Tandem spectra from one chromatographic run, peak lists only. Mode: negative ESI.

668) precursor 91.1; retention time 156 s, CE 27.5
59.0 7
71.0 9
89.0 4
90.9 100

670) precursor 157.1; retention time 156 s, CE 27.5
58.9 1
70.9 1
99.0 1
100.8 3
111.1 1
113.0 5
113.9 1
124.9 1
138.4 2
139.1 5
157.1 100

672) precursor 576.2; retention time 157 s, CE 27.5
355.2 5
414.0 14
500.2 9
517.3 20
557.4 5
558.4 7
559.2 100
560.2 14

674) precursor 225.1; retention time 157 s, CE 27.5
81.0 13
82.9 100
125.1 9
143.0 25
192.0 5
207.0 56

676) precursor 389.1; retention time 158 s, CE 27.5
245.1 8
248.1 7
263.1 37
264.1 5
289.0 16
307.1 100
308.1 15
309.2 4

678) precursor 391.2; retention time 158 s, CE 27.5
246.1 8
248.3 4
249.1 6
263.1 16
264.1 35
265.1 5
271.0 9
289.1 6
290.1 16
307.2 40
308.1 100
309.1 15
310.1 5

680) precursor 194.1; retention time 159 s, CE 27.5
79.9 100
123.1 6
128.8 6
134.7 4
137.0 5
149.0 18
151.0 6
152.0 10
153.1 5
164.3 4
174.9 10
175.9 6
177.0 9
178.2 17

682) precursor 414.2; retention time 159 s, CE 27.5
190.0 19
334.2 4
341.1 49
342.2 9
353.1 41
354.1 13
355.0 8
379.2 4
395.1 4
396.1 27
397.1 100
398.2 14

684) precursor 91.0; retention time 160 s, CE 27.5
59.0 6
70.9 7
88.9 3
91.0 100

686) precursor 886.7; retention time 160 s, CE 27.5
446.1 4
554.4 9
774.8 5
837.8 6
846.6 12
847.6 6
854.1 6
855.7 100
856.7 32
859.7 12
862.4 7
863.1 6
864.8 34
865.6 7
868.5 69
869.2 50
870.1 7
877.5 17

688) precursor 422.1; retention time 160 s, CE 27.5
334.0 7
377.4 7
378.1 31
379.0 4
404.5 6
405.1 100
406.2 11

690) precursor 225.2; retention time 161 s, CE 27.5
81.0 16
83.0 100
125.0 10
143.1 24
207.1 55
208.2 4

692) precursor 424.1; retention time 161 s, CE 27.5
379.1 8
406.1 14
407.1 100

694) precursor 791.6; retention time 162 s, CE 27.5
446.1 42
549.3 82
559.3 41
638.5 60
671.6 39
679.9 55
691.1 45
692.4 40
694.1 69
711.4 44
746.5 41
747.3 72
748.3 51
760.2 68
768.5 48
772.3 100
773.1 86
782.8 65

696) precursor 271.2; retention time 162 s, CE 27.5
113.0 14
131.0 100
195.2 5
196.0 40
197.1 14
209.2 14
227.1 33
228.3 4
253.0 13
254.2 5

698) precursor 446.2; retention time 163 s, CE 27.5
334.1 7
364.2 14
366.2 100
367.2 19
402.1 4
429.1 14

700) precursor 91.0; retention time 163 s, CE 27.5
58.9 7
71.0 7
88.9 3
90.9 100

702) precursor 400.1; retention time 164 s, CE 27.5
190.0 10
192.1 36
207.1 17
383.1 100

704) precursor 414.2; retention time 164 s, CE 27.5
338.1 34
355.0 100
356.1 5
396.1 6
397.1 7

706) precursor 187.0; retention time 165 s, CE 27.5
79.9 28
80.9 27
106.9 48
108.0 2
186.9 100

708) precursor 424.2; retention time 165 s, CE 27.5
379.1 7
406.0 24
407.0 100
408.2 6

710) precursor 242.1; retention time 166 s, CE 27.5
200.0 100
201.1 4

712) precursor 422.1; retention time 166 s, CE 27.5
378.2 7
405.1 100
406.1 12

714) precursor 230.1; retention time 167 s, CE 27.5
73.9 100
98.0 7
115.9 4
184.5 30
185.3 18
186.3 34
211.1 10
212.1 10

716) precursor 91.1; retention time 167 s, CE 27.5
59.0 6
71.0 10
88.9 3
91.0 100

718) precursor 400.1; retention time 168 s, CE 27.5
190.0 19
192.0 100
206.9 48
356.1 4
382.6 12
383.2 67

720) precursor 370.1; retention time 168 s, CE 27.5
170.1 14
216.1 93
217.2 15
248.9 7
252.0 15
288.2 43
289.0 12
290.1 100
291.3 19
295.9 8
324.9 7
340.6 9
347.1 6
351.3 13
352.1 17
353.0 10
354.0 5
360.2 6

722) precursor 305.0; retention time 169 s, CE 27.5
165.0 5
179.9 12
218.0 9
261.0 100
261.9 16

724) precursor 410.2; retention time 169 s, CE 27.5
128.0 22
219.2 9
263.2 51
264.2 6
281.2 94
282.2 14
365.4 6
366.4 6
367.4 7
392.2 100
393.3 15

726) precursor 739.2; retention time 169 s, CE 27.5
615.1 5
637.0 4
646.1 10
665.7 4
666.4 5
699.1 19
699.8 5
708.2 100
708.9 22
710.3 10
717.2 12
721.0 89
722.0 17
730.1 61

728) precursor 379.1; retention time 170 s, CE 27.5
217.1 100

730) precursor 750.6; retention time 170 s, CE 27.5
635.3 7
657.1 8
658.0 4
666.4 6
688.4 4
710.4 9
711.3 5
719.1 50
720.0 29
728.2 100
729.2 15
731.3 7
732.4 9
741.1 34
741.9 6

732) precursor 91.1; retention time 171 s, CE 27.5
59.0 7
70.9 8
88.9 5
90.9 100

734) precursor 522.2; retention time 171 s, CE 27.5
220.0 9
324.0 6
342.1 100

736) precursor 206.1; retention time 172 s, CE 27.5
161.1 7
161.9 100

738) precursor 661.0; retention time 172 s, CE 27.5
243.3 31
453.1 53
480.2 48
538.1 27
571.2 61
578.0 65
598.2 75
599.2 51
600.0 25
602.2 27
616.2 71
617.1 33
618.5 36
629.4 47
642.0 80
643.2 100
645.4 32
660.8 27

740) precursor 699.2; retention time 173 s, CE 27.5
221.1 5
255.1 5
262.5 5
280.3 6
281.0 15
340.9 98
383.1 100
442.3 14
443.0 24
539.2 4
649.3 4
668.2 5
680.0 8

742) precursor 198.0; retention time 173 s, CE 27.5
181.1 100

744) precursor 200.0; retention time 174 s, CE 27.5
182.0 21
183.0 100

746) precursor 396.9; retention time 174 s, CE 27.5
198.1 100

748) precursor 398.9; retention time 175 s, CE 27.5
198.0 100
199.0 83
200.0 18

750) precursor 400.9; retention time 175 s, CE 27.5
198.1 82
199.1 81
200.0 100
200.9 70

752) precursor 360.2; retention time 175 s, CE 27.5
198.0 23
270.0 100
300.2 5
312.0 48
342.0 4

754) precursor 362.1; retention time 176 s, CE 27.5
198.0 7
199.0 10
200.0 26
270.0 16
271.1 69
272.0 100
302.0 6
312.2 5
313.1 28
314.1 62
344.1 5

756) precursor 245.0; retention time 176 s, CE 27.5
201.2 100

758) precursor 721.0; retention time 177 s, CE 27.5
270.0 24
312.1 9
360.1 100

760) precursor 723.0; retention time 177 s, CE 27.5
269.9 20
271.1 9
312.1 11
313.0 4
360.1 100
361.0 40
362.1 14

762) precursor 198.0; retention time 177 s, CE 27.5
181.0 100

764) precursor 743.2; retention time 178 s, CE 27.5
270.0 5
292.1 6
360.0 8
491.0 8
563.1 15
581.1 50
582.2 8
653.1 100
654.1 8

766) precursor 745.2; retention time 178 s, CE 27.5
360.1 4
384.0 9
456.2 5
486.1 7
546.2 6
564.3 6
565.2 14
581.1 6
582.3 23
583.2 33
653.4 11
654.3 54
655.1 100

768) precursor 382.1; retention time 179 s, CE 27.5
292.1 10
321.8 9
346.2 8
351.9 100
364.0 14

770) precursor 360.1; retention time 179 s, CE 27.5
198.1 22
270.1 100
300.0 5
312.0 39
324.1 8
342.0 7

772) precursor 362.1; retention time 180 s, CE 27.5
198.0 7
199.0 7
200.0 26
270.1 15
271.1 60
272.0 100
302.1 6
312.1 5
313.1 21
314.1 46
325.1 5
326.2 7
343.0 8
344.1 9

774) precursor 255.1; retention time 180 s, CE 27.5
211.0 5
212.0 29
240.0 100
241.0 15
255.1 8

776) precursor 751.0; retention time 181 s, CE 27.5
255.1 39
375.1 100

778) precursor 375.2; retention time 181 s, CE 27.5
255.1 100

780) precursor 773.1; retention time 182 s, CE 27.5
396.5 4
397.2 20
457.1 8
533.3 17
535.3 6
652.5 9
653.2 100

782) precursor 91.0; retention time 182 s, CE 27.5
59.0 5
71.0 9
88.9 4
90.9 100

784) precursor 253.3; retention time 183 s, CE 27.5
74.1 13
112.9 8
121.2 5
130.9 100
132.1 7
178.0 19
209.1 39
210.2 5
235.0 7

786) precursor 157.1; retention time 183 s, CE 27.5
70.8 1
95.1 1
98.8 1
101.1 1
107.9 1
111.0 1
113.0 9
126.9 2
138.4 1
139.1 6
139.9 1
157.1 100

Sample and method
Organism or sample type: Rattus norvegicus
Acquired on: Thermo Q Exactive Orbitrap
Preparation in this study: Brain hemisphere flash frozen in liquid nitrogen; reversed phase ACE Excel 2 C18-PFP column (100 x 2.1 mm, 2 um); Thermo Q Exactive Orbitrap, positive and negative modes.
Run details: method: negative mode, reversed phase C18-PFP; material: brain tissue; chromatography: Reversed phase; ACE Excel 2 C18-PFP (100 x 2.1mm, 2um)
Dataset: Cocaine administration and withdrawal
Repository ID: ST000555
